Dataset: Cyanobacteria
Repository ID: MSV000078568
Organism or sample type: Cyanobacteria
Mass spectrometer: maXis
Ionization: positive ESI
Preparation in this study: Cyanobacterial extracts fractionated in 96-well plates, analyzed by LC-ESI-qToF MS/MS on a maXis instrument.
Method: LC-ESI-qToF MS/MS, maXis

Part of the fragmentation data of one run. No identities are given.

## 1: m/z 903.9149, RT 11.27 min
227.0052, 52%; 363.0152, 15%; 431.0133, 18%; 455.4230, 95%; 456.4258, 31%; 457.4282, 13%; 460.3332, 20%; 461.3367, 10%; 469.4427, 100%; 470.4436, 37%; 492.3673, 16%; 505.3564, 16%; 506.3466, 12%; 519.3627, 21%; 520.3706, 47%; 521.3727, 22%; 591.3953, 10%; 606.4291, 15%; 607.4288, 18%; 625.4205, 11%; 704.5156, 10%; 885.7839, 16%

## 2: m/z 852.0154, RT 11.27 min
214.2203, 7%; 227.0076, 24%; 244.0064, 7%; 253.1390, 8%; 266.0495, 8%; 279.2112, 7%; 326.3556, 7%; 337.0199, 6%; 348.3349, 100%; 349.3406, 32%; 350.3391, 10%; 363.0170, 7%; 371.2909, 8%; 388.9505, 6%; 397.2833, 7%; 421.3278, 7%; 469.4450, 7%; 470.4501, 11%; 526.5475, 34%; 538.0596, 6%; 585.5701, 6%; 703.7567, 6%

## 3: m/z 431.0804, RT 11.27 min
107.9905, 6%; 149.0567, 31%; 153.0880, 7%; 158.0519, 5%; 159.0009, 22%; 227.0053, 100%; 245.2513, 6%; 267.0306, 8%; 293.0584, 6%; 295.0094, 10%; 311.3752, 7%; 314.3800, 5%; 320.9393, 10%; 326.1315, 5%; 363.0182, 7%; 375.2817, 6%; 415.3476, 12%; 428.5228, 5%; 429.3291, 8%; 429.3781, 5%; 429.4205, 11%; 429.4626, 6%

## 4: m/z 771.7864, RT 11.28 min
159.0021, 23%; 171.0502, 18%; 199.1516, 13%; 207.2212, 12%; 227.0060, 100%; 228.0048, 12%; 241.2600, 11%; 247.2655, 13%; 307.2970, 17%; 363.0153, 27%; 431.0140, 43%; 456.9541, 13%; 490.4632, 14%; 499.0236, 38%; 500.0339, 14%; 540.9391, 12%; 567.0247, 34%; 567.0779, 14%; 637.0339, 13%; 703.6913, 12%; 730.5555, 12%; 768.6279, 12%

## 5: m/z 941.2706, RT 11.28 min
159.0006, 6%; 200.0935, 4%; 207.1808, 4%; 227.0048, 22%; 266.0268, 7%; 267.0371, 4%; 327.0989, 4%; 349.3544, 4%; 363.0145, 5%; 434.9897, 4%; 473.2703, 4%; 494.6867, 100%; 494.7731, 5%; 495.6892, 34%; 496.6911, 15%; 497.7018, 4%; 499.0128, 5%; 500.0286, 4%; 515.3492, 4%; 647.0568, 4%; 771.0401, 4%; 878.0714, 4%

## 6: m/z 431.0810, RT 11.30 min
150.0968, 5%; 159.0375, 18%; 160.0488, 8%; 189.2262, 7%; 191.0649, 6%; 195.1497, 6%; 227.0607, 100%; 227.1901, 5%; 228.0643, 5%; 252.9999, 6%; 261.2170, 6%; 295.0811, 9%; 363.0942, 6%; 374.4271, 5%; 415.4504, 8%; 416.4626, 5%; 428.5038, 4%; 429.3792, 6%; 429.4597, 5%; 429.5245, 4%

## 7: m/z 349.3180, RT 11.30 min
108.1300, 49%; 136.1520, 56%; 198.0715, 58%; 312.7562, 49%; 347.0162, 53%; 347.3547, 54%; 347.4179, 100%

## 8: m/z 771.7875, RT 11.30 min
147.1115, 17%; 157.0877, 17%; 159.0389, 18%; 184.9767, 17%; 227.0584, 100%; 227.1194, 16%; 339.4062, 16%; 363.0956, 36%; 363.1792, 19%; 367.0810, 26%; 431.1212, 81%; 455.5325, 26%; 470.1368, 23%; 491.5636, 17%; 499.1426, 50%; 500.1478, 29%; 635.1758, 19%; 702.8477, 17%; 707.9167, 17%; 769.8204, 20%; 769.8718, 25%; 769.9102, 18%

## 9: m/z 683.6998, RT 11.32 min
151.1852, 31%; 179.2323, 40%; 227.0619, 63%; 227.2307, 30%; 234.2690, 34%; 244.0586, 30%; 271.0938, 34%; 275.2980, 53%; 289.3123, 68%; 315.3421, 100%; 345.4084, 33%; 347.4319, 31%; 361.4136, 42%; 363.0885, 30%; 369.4149, 32%; 556.6788, 44%; 597.6209, 42%; 614.6407, 35%; 615.8005, 32%; 616.8061, 61%; 681.7534, 31%; 681.8024, 92%

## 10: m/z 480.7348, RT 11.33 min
149.0943, 22%; 171.1264, 17%; 198.0717, 22%; 212.1704, 19%; 216.2133, 17%; 227.0597, 36%; 260.0381, 23%; 273.2280, 15%; 283.3170, 16%; 292.2978, 19%; 397.3348, 21%; 401.2241, 17%; 408.4198, 20%; 411.4299, 17%; 441.5081, 100%; 442.5148, 26%; 463.7209, 16%; 478.4940, 16%; 478.7334, 19%

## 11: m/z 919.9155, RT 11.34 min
227.0586, 9%; 448.4371, 6%; 469.5542, 100%; 470.5588, 72%; 471.5629, 10%; 477.4924, 15%; 491.4792, 9%; 492.4838, 6%; 503.4844, 7%; 506.5084, 7%; 507.5104, 8%; 518.4794, 7%; 519.5201, 8%; 534.5140, 7%; 536.5020, 6%; 537.4910, 7%; 563.5368, 13%; 578.5641, 18%; 580.5731, 6%; 591.5460, 8%; 622.5809, 12%; 623.5826, 7%

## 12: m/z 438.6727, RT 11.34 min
175.1212, 65%; 182.0707, 45%; 185.9773, 49%; 186.9774, 81%; 249.8007, 56%; 263.0317, 45%; 273.7187, 86%; 301.3535, 73%; 303.2463, 56%; 307.3671, 52%; 315.3033, 100%; 321.2754, 57%; 349.0776, 58%; 371.3398, 49%; 391.4698, 51%; 402.4454, 51%

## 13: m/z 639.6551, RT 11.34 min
136.1755, 54%; 145.0072, 52%; 164.1603, 78%; 227.0571, 79%; 303.2878, 100%; 353.3333, 58%; 359.4005, 54%; 363.1003, 52%; 370.2726, 49%; 371.3501, 52%; 413.4391, 70%; 431.1285, 69%; 437.4555, 64%; 440.0735, 59%; 441.5193, 49%; 469.5506, 83%; 529.7637, 49%; 569.5898, 57%; 607.1840, 60%; 637.6862, 86%; 637.7264, 77%; 637.7660, 61%

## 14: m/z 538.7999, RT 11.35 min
107.1351, 14%; 130.0491, 22%; 158.0899, 10%; 165.2023, 10%; 198.0747, 17%; 202.0523, 11%; 219.2500, 11%; 266.0888, 35%; 267.0981, 10%; 362.1377, 12%; 384.0438, 11%; 402.1407, 13%; 405.1088, 14%; 456.4218, 11%; 469.5540, 100%; 470.5591, 43%; 471.5661, 14%; 492.7836, 24%; 535.5973, 15%; 536.1133, 11%; 536.8290, 20%; 536.8769, 52%

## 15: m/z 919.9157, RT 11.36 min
159.0419, 7%; 227.0598, 10%; 469.5551, 100%; 470.5580, 71%; 471.5619, 18%; 477.4932, 13%; 491.4814, 11%; 506.5062, 17%; 507.5192, 12%; 518.4764, 15%; 519.4907, 8%; 519.5283, 8%; 534.5170, 7%; 535.5186, 8%; 536.5074, 8%; 537.4958, 8%; 563.5378, 16%; 578.5627, 17%; 579.5714, 8%; 604.5594, 12%; 622.5771, 13%; 651.5959, 9%

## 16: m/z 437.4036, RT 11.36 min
167.0878, 51%; 167.1135, 61%; 203.1883, 81%; 233.1065, 54%; 245.2230, 51%; 252.9931, 71%; 301.1185, 68%; 301.3295, 67%; 371.3440, 100%; 374.4279, 62%; 389.0479, 55%; 406.4112, 59%; 434.5023, 49%; 435.4298, 57%; 435.5114, 48%

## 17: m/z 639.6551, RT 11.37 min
105.1176, 41%; 160.0402, 47%; 197.1263, 41%; 227.0539, 55%; 228.0593, 67%; 237.2420, 41%; 244.1956, 45%; 365.3678, 47%; 373.2965, 47%; 413.4431, 51%; 414.3946, 51%; 432.1228, 49%; 469.5492, 57%; 470.5564, 76%; 513.7575, 49%; 568.6008, 42%; 570.5878, 54%; 571.5691, 42%; 576.6812, 43%; 606.7426, 57%; 637.7979, 48%; 637.8845, 100%

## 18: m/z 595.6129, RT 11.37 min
145.1726, 41%; 188.1876, 51%; 227.0600, 100%; 242.2991, 45%; 251.2876, 47%; 266.0907, 52%; 283.1866, 45%; 331.3414, 48%; 339.3662, 41%; 363.1022, 69%; 369.3923, 50%; 389.0558, 41%; 402.1300, 40%; 461.5553, 54%; 469.5640, 54%; 492.7913, 68%; 525.5370, 53%; 526.5449, 44%; 534.8743, 40%; 582.7524, 55%; 593.6710, 51%; 593.7793, 63%

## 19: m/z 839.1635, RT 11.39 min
128.9828, 11%; 159.0353, 18%; 159.0623, 9%; 177.1753, 11%; 227.0592, 100%; 291.3323, 9%; 309.3521, 9%; 363.0973, 13%; 392.4588, 10%; 431.1216, 24%; 448.4632, 10%; 469.5483, 15%; 473.1763, 11%; 538.1669, 9%; 567.1585, 14%; 635.1810, 18%; 635.1963, 11%; 703.1993, 31%; 704.2087, 9%; 749.8676, 10%; 771.8648, 11%; 836.9923, 14%

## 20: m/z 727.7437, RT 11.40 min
159.0397, 68%; 183.1545, 74%; 236.2468, 76%; 275.3246, 85%; 300.0627, 71%; 328.2151, 82%; 337.0900, 64%; 346.3943, 68%; 373.2696, 64%; 403.4561, 73%; 410.4459, 67%; 442.5109, 68%; 494.8234, 68%; 535.5282, 79%; 561.7293, 67%; 657.6857, 83%; 658.9340, 67%; 663.1110, 68%; 685.7603, 73%; 698.7869, 79%; 724.8842, 100%; 725.9723, 68%

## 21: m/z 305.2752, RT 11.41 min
154.1585, 37%; 236.2592, 34%; 265.9222, 38%; 285.3108, 36%; 303.2459, 70%; 303.2912, 100%; 303.3701, 51%

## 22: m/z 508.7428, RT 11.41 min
148.0307, 7%; 180.1958, 6%; 245.2295, 6%; 292.1623, 7%; 300.1375, 8%; 315.3105, 7%; 371.4227, 7%; 375.2065, 6%; 435.4393, 6%; 438.4464, 6%; 439.3640, 6%; 441.5092, 16%; 442.4736, 7%; 459.4331, 7%; 469.5557, 100%; 470.5594, 52%; 505.6095, 6%; 505.6537, 13%; 506.5675, 7%; 506.6597, 7%; 506.6956, 7%; 506.8032, 11%

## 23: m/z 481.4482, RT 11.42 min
173.1594, 15%; 184.9881, 20%; 185.2291, 24%; 227.0541, 15%; 232.2355, 18%; 244.0559, 15%; 271.2878, 18%; 285.3243, 16%; 369.2893, 16%; 397.3276, 15%; 400.4160, 17%; 417.4432, 15%; 419.4747, 16%; 440.5291, 15%; 441.5130, 100%; 442.5123, 17%; 462.8436, 15%; 464.5150, 16%; 477.8116, 15%; 478.5283, 21%; 479.4727, 15%; 479.5098, 16%

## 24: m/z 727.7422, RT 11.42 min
133.1295, 37%; 161.1324, 37%; 218.2465, 48%; 226.2272, 36%; 243.2451, 35%; 266.0897, 37%; 285.2470, 45%; 286.2024, 35%; 307.3719, 70%; 308.3824, 45%; 315.3600, 38%; 338.0191, 41%; 442.5125, 58%; 463.4891, 35%; 474.1383, 41%; 503.3456, 35%; 505.5941, 42%; 557.6335, 36%; 590.9830, 40%; 685.7625, 100%; 686.7678, 55%; 725.7651, 50%

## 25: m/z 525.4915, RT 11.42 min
130.0497, 42%; 150.1936, 33%; 184.9962, 35%; 219.0322, 37%; 255.2914, 33%; 283.0897, 34%; 299.3153, 33%; 308.3660, 31%; 325.3983, 37%; 332.2661, 41%; 455.5370, 84%; 456.5241, 33%; 482.5653, 65%; 483.5775, 96%; 483.6895, 40%; 484.5872, 32%; 485.5800, 34%; 489.0864, 40%; 522.7105, 33%; 522.7999, 44%; 522.8515, 100%; 523.8517, 78%

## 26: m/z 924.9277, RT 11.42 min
227.0576, 36%; 477.4884, 20%; 483.5722, 20%; 491.4759, 36%; 494.7999, 38%; 503.4915, 18%; 519.4754, 32%; 536.5085, 19%; 537.4868, 98%; 538.4866, 29%; 564.5401, 30%; 565.5463, 20%; 579.5790, 19%; 613.5391, 34%; 622.5753, 23%; 645.5739, 25%; 646.5867, 22%; 653.6169, 21%; 921.0051, 100%; 922.0054, 65%; 922.4560, 37%; 923.0117, 25%

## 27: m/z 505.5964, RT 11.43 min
108.0166, 56%; 198.0694, 67%; 219.2120, 52%; 237.1749, 49%; 237.2209, 49%; 252.9976, 47%; 276.2867, 53%; 301.2329, 50%; 308.3444, 53%; 334.2827, 52%; 363.0970, 75%; 371.3463, 47%; 434.5056, 57%; 437.4481, 92%; 438.4539, 84%; 441.5072, 51%; 457.5285, 46%; 459.4496, 100%; 469.5604, 91%; 498.8507, 49%; 503.4620, 45%; 503.5251, 99%

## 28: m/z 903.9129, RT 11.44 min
227.0593, 80%; 363.0964, 39%; 455.5286, 24%; 460.4445, 33%; 483.5739, 25%; 492.4857, 29%; 505.4606, 32%; 520.4985, 45%; 533.5121, 24%; 548.5436, 29%; 563.5369, 30%; 564.5388, 45%; 589.8082, 24%; 591.5429, 100%; 592.5433, 27%; 606.5774, 51%; 607.5732, 31%; 622.5883, 23%; 623.5823, 31%; 627.5543, 23%; 869.9548, 28%; 902.0156, 61%

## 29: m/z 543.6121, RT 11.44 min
234.2812, 39%; 263.3226, 39%; 271.1111, 66%; 271.2846, 40%; 279.3292, 100%; 287.3484, 48%; 329.3770, 47%; 348.4277, 40%; 370.4225, 47%; 377.3184, 41%; 432.9223, 43%; 448.1309, 41%; 475.1618, 43%; 507.5294, 39%; 508.0317, 44%; 527.0150, 41%; 529.6477, 41%; 540.5823, 53%; 541.5273, 53%; 541.5777, 72%; 541.6894, 47%; 541.7161, 72%

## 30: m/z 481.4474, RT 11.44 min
159.0374, 13%; 209.1395, 15%; 213.1984, 20%; 213.2420, 14%; 227.0572, 12%; 230.2654, 14%; 232.2872, 14%; 233.1342, 13%; 266.2664, 15%; 291.1835, 12%; 310.9929, 20%; 323.3840, 15%; 349.0855, 12%; 371.3385, 16%; 412.3235, 13%; 441.5099, 100%; 442.5089, 17%; 443.5245, 13%; 449.5392, 12%; 463.5035, 15%; 478.6693, 12%; 479.4833, 19%

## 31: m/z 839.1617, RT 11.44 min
159.0405, 19%; 173.1648, 13%; 195.1893, 11%; 227.0592, 100%; 236.0239, 9%; 246.2686, 9%; 269.2495, 11%; 363.1053, 17%; 431.1199, 13%; 432.1381, 11%; 499.1377, 10%; 499.5858, 11%; 567.1638, 35%; 613.3550, 11%; 635.1826, 32%; 656.7467, 11%; 703.2020, 38%; 770.9037, 10%; 772.8832, 17%; 773.8573, 10%; 835.9844, 26%; 837.0049, 12%

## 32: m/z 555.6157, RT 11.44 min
107.1393, 24%; 187.1704, 21%; 271.1061, 19%; 287.2843, 26%; 303.2189, 20%; 314.3361, 19%; 343.3938, 34%; 353.0683, 35%; 371.4037, 20%; 386.3484, 20%; 427.2060, 20%; 479.5144, 19%; 486.0256, 22%; 506.8302, 22%; 508.7872, 100%; 509.7966, 34%; 525.0248, 24%; 552.6326, 32%; 552.8734, 29%; 553.5746, 27%; 553.6609, 28%; 553.8935, 21%

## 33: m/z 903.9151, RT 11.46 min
159.0384, 39%; 227.0612, 100%; 295.0801, 28%; 460.4454, 31%; 470.5588, 31%; 499.1396, 29%; 519.4914, 55%; 520.4939, 78%; 521.4960, 35%; 533.5091, 38%; 559.5048, 40%; 563.5320, 38%; 564.5349, 42%; 567.1699, 34%; 591.5407, 68%; 606.5717, 31%; 607.5817, 36%; 623.5909, 36%; 624.5729, 27%; 635.1832, 27%; 635.5874, 30%; 902.0190, 53%

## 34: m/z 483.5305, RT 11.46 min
121.1560, 9%; 173.1674, 10%; 194.1647, 10%; 201.1681, 11%; 217.2481, 10%; 223.1814, 9%; 227.0618, 11%; 253.2573, 10%; 266.8124, 15%; 339.3049, 9%; 346.4208, 10%; 395.3429, 11%; 411.4677, 10%; 413.4589, 10%; 415.3439, 13%; 441.5098, 59%; 480.7781, 23%; 481.4944, 100%; 481.5872, 12%; 481.7474, 14%; 481.7845, 38%; 481.8252, 17%

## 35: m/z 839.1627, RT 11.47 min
213.2159, 8%; 227.0630, 100%; 231.1965, 10%; 244.0592, 10%; 261.3080, 8%; 359.3938, 8%; 363.1053, 16%; 371.3424, 8%; 390.4434, 8%; 431.1198, 22%; 499.1411, 12%; 567.1570, 19%; 635.1861, 17%; 703.2070, 18%; 704.2104, 11%; 709.7209, 11%; 736.8459, 10%; 771.2299, 10%; 771.8497, 9%; 835.9905, 14%; 836.1249, 11%; 836.9959, 9%

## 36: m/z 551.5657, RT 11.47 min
173.1700, 28%; 199.1894, 27%; 245.2297, 26%; 251.2406, 30%; 266.0880, 27%; 273.2649, 32%; 281.1077, 32%; 330.3898, 31%; 337.0796, 25%; 357.1900, 25%; 409.4673, 29%; 425.4268, 42%; 431.1188, 25%; 481.4998, 45%; 483.5721, 35%; 486.2188, 29%; 504.5300, 29%; 508.7924, 100%; 508.8581, 29%; 509.7943, 43%; 545.6396, 37%; 549.8658, 30%

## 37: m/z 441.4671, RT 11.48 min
140.1148, 11%; 173.1569, 9%; 219.0353, 12%; 237.2485, 11%; 244.0561, 23%; 307.3117, 9%; 307.3667, 10%; 313.2159, 9%; 320.3526, 9%; 331.3455, 13%; 333.4064, 10%; 371.3389, 22%; 399.4410, 14%; 437.4442, 33%; 438.0182, 10%; 438.4518, 9%; 438.7116, 100%; 439.4166, 10%; 439.4532, 27%; 439.6526, 9%; 439.7181, 30%; 439.8028, 11%

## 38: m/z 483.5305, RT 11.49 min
175.0977, 7%; 207.1625, 7%; 266.0911, 7%; 315.2966, 10%; 344.3532, 8%; 376.3835, 7%; 413.4659, 7%; 441.5092, 49%; 442.5172, 20%; 443.5145, 7%; 464.7212, 7%; 479.4970, 7%; 480.7401, 5%; 480.7828, 16%; 481.4942, 100%; 481.5693, 14%; 481.6960, 8%; 481.7379, 17%; 481.7827, 12%

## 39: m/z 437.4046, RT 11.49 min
149.1005, 66%; 184.9855, 55%; 185.9775, 73%; 227.0663, 76%; 233.1008, 76%; 253.0040, 81%; 259.1986, 58%; 266.0944, 64%; 301.1192, 76%; 303.3401, 70%; 305.1141, 58%; 321.0190, 54%; 371.3398, 100%; 371.4383, 67%; 411.2977, 57%; 430.4289, 58%; 430.9865, 85%; 434.5105, 73%; 434.9704, 58%; 435.3690, 66%; 435.4966, 60%; 435.8816, 78%

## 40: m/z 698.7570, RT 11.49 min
104.0127, 8%; 151.1587, 9%; 158.0951, 10%; 159.0415, 9%; 179.1982, 9%; 200.2123, 9%; 211.1286, 8%; 218.2290, 8%; 227.0597, 100%; 301.3643, 12%; 307.2977, 8%; 309.3561, 9%; 317.2964, 10%; 346.4097, 10%; 363.0990, 27%; 431.1204, 36%; 472.4543, 9%; 476.5251, 11%; 499.1453, 11%; 567.1622, 26%; 695.8445, 11%; 696.9891, 10%

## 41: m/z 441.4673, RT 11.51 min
147.1120, 23%; 175.0924, 20%; 227.0572, 20%; 299.3154, 20%; 308.3766, 24%; 315.3354, 23%; 317.2396, 23%; 371.3393, 19%; 399.4409, 33%; 399.4768, 23%; 405.4097, 28%; 438.4489, 42%; 438.7143, 100%; 438.8256, 24%; 439.4319, 23%; 439.7151, 30%

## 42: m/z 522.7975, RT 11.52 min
184.9766, 23%; 197.1712, 27%; 244.1555, 21%; 249.2665, 22%; 266.0845, 20%; 319.0251, 21%; 330.9977, 22%; 333.0139, 24%; 334.2972, 21%; 383.7318, 25%; 385.3671, 20%; 387.0567, 25%; 409.2134, 20%; 455.0541, 26%; 483.4446, 22%; 483.5757, 100%; 484.5742, 42%; 485.5824, 24%; 486.0323, 26%; 506.7719, 24%; 520.1242, 33%; 520.6196, 22%

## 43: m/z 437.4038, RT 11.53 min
164.0712, 43%; 167.1137, 57%; 169.1187, 39%; 184.9746, 39%; 231.2085, 51%; 287.2842, 72%; 301.1292, 59%; 301.3537, 53%; 321.0117, 44%; 371.3384, 43%; 372.3477, 60%; 375.4517, 54%; 406.4281, 51%; 434.4959, 100%; 434.9619, 40%; 435.4309, 43%; 435.4560, 39%; 435.5124, 34%

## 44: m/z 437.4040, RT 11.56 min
149.1051, 45%; 201.1055, 33%; 253.0038, 39%; 253.3138, 34%; 275.3310, 38%; 293.0265, 34%; 316.3145, 33%; 349.3452, 38%; 351.2747, 30%; 371.3033, 33%; 371.3339, 61%; 372.3472, 39%; 375.3910, 33%; 375.4450, 38%; 389.0437, 30%; 395.1877, 28%; 396.2646, 34%; 434.4215, 33%; 434.5016, 100%; 435.3610, 33%; 435.4137, 59%; 435.5030, 90%

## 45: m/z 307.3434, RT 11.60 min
128.9510, 4%; 239.1431, 4%; 274.2850, 6%; 305.3038, 100%; 305.3527, 4%

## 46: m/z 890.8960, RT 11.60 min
159.0377, 17%; 227.0582, 12%; 228.0654, 8%; 248.2583, 9%; 293.2717, 9%; 431.1158, 11%; 494.8004, 13%; 515.4915, 8%; 521.4543, 9%; 539.5072, 30%; 551.4906, 22%; 552.4932, 11%; 561.6201, 9%; 576.5275, 9%; 591.5721, 9%; 609.5664, 11%; 610.5393, 26%; 611.5433, 100%; 612.5510, 31%; 613.5466, 25%; 826.0894, 10%; 889.0146, 11%

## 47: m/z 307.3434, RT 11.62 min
130.1719, 6%; 149.0927, 4%; 151.1654, 3%; 175.0759, 4%; 200.1552, 4%; 225.7836, 5%; 299.6794, 5%; 304.9287, 5%; 305.2450, 5%; 305.3047, 100%

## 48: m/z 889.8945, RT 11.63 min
137.1640, 8%; 198.0770, 8%; 207.1960, 8%; 227.0638, 15%; 363.0991, 9%; 431.1193, 9%; 441.5044, 9%; 447.1034, 8%; 539.4976, 16%; 549.7570, 10%; 551.4880, 21%; 552.4967, 10%; 576.5483, 10%; 608.5873, 8%; 609.5551, 24%; 610.5391, 20%; 611.5458, 100%; 612.5509, 31%; 613.5505, 19%; 769.9450, 9%; 886.0089, 9%; 887.9902, 15%

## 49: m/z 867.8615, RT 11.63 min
227.0600, 2%; 520.4905, 3%; 533.5118, 31%; 534.5148, 8%; 592.5533, 45%; 593.5615, 100%; 594.5638, 28%; 595.5718, 6%; 703.1901, 2%

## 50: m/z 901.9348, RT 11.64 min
227.0604, 31%; 492.4864, 12%; 531.4945, 33%; 532.4937, 21%; 559.5027, 19%; 563.5332, 47%; 564.5364, 35%; 565.5395, 11%; 567.1485, 13%; 575.5430, 21%; 576.5381, 18%; 591.5447, 100%; 592.5474, 37%; 622.5756, 19%; 623.5903, 36%; 624.5911, 24%; 625.5725, 16%; 635.1856, 20%; 703.2023, 20%; 869.9717, 23%; 883.9575, 12%; 900.1328, 14%

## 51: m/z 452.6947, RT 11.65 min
139.0982, 71%; 159.0391, 75%; 167.0049, 77%; 187.1239, 81%; 189.1825, 68%; 242.7849, 49%; 267.2760, 44%; 299.1935, 63%; 315.1607, 49%; 319.1374, 70%; 367.3207, 49%; 371.3443, 59%; 381.9348, 51%; 382.3706, 56%; 385.3653, 49%; 387.3643, 44%; 393.4279, 66%; 402.3920, 52%; 413.4686, 47%; 424.6975, 32%; 450.4404, 44%; 450.6871, 100%

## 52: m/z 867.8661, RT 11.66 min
227.0604, 6%; 459.4429, 3%; 533.5103, 17%; 534.5129, 4%; 535.5159, 3%; 592.5520, 43%; 593.5616, 100%; 594.5643, 20%; 595.5688, 4%; 866.0279, 2%

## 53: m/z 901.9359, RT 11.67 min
227.0581, 60%; 266.0917, 16%; 459.4299, 25%; 485.4742, 16%; 494.8121, 19%; 516.4976, 22%; 531.4946, 54%; 547.5244, 22%; 559.5016, 52%; 560.5098, 36%; 563.5347, 81%; 564.5386, 49%; 575.5405, 16%; 591.5459, 100%; 592.5503, 86%; 622.5800, 18%; 623.5862, 85%; 624.5881, 22%; 661.6276, 23%; 869.9838, 17%; 883.9655, 31%; 900.1263, 23%

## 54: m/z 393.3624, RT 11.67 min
149.0949, 49%; 150.0954, 43%; 159.0417, 52%; 171.1793, 53%; 173.1692, 43%; 219.2021, 44%; 221.2193, 60%; 227.0577, 91%; 257.1380, 56%; 349.3522, 40%; 363.3607, 43%; 376.7369, 50%; 390.4375, 42%; 391.3768, 100%; 391.4447, 60%

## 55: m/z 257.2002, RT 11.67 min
189.1438, 71%; 190.9931, 73%; 213.1131, 71%; 239.2626, 80%; 239.2995, 84%; 255.2884, 100%

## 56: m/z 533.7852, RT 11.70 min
107.1252, 32%; 121.0932, 24%; 122.1290, 32%; 130.0230, 30%; 133.1311, 28%; 149.1706, 20%; 159.0031, 26%; 165.1362, 26%; 221.0917, 29%; 227.0037, 100%; 233.0341, 20%; 240.2152, 35%; 266.0267, 20%; 307.2951, 20%; 332.0573, 23%; 414.4833, 26%; 431.0949, 22%; 484.5248, 24%; 492.6755, 21%; 496.4548, 20%; 531.4744, 53%; 531.6524, 50%

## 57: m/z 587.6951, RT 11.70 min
238.2085, 25%; 279.2591, 100%; 280.2604, 43%; 281.3185, 28%; 307.3404, 26%; 308.3145, 31%; 310.3815, 34%; 315.0351, 30%; 355.3140, 28%; 367.1975, 24%; 407.3003, 23%; 438.3682, 28%; 454.0340, 26%; 497.3553, 27%; 523.4783, 24%; 527.6342, 29%; 534.3336, 24%; 555.5807, 38%; 569.5830, 37%; 574.5441, 25%; 585.4381, 23%; 585.5468, 63%

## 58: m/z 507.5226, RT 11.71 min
149.0564, 54%; 157.1368, 57%; 166.1299, 52%; 233.0341, 48%; 240.2892, 75%; 243.1697, 48%; 246.1734, 59%; 253.2042, 66%; 287.2088, 56%; 369.2557, 49%; 421.3216, 46%; 437.3396, 100%; 438.3419, 78%; 441.4033, 48%; 443.3571, 63%; 459.3261, 49%; 461.4762, 47%; 477.4156, 47%; 504.4099, 48%; 504.5349, 67%; 505.4524, 56%; 505.5635, 61%

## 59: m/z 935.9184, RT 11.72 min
226.9489, 71%; 362.9308, 16%; 458.9153, 16%; 469.9265, 18%; 494.5667, 42%; 498.9275, 28%; 503.2456, 100%; 504.2484, 70%; 506.2608, 37%; 520.2485, 21%; 595.2745, 18%; 606.2893, 20%; 607.2593, 36%; 609.2579, 16%; 609.2980, 22%; 656.3331, 18%; 676.2776, 16%; 693.2918, 90%; 702.8661, 16%; 767.5428, 15%; 868.5317, 25%; 933.6054, 30%

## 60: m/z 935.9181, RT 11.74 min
158.9635, 13%; 226.9509, 34%; 430.9117, 12%; 475.2505, 18%; 494.5661, 31%; 495.5658, 14%; 503.2431, 100%; 504.2448, 44%; 505.2436, 12%; 520.2454, 14%; 521.2546, 25%; 583.2586, 15%; 607.2527, 23%; 608.2545, 26%; 655.2988, 15%; 675.2812, 16%; 693.2951, 54%; 694.2941, 31%; 702.8635, 15%; 832.5396, 17%; 867.5219, 17%; 931.5948, 15%
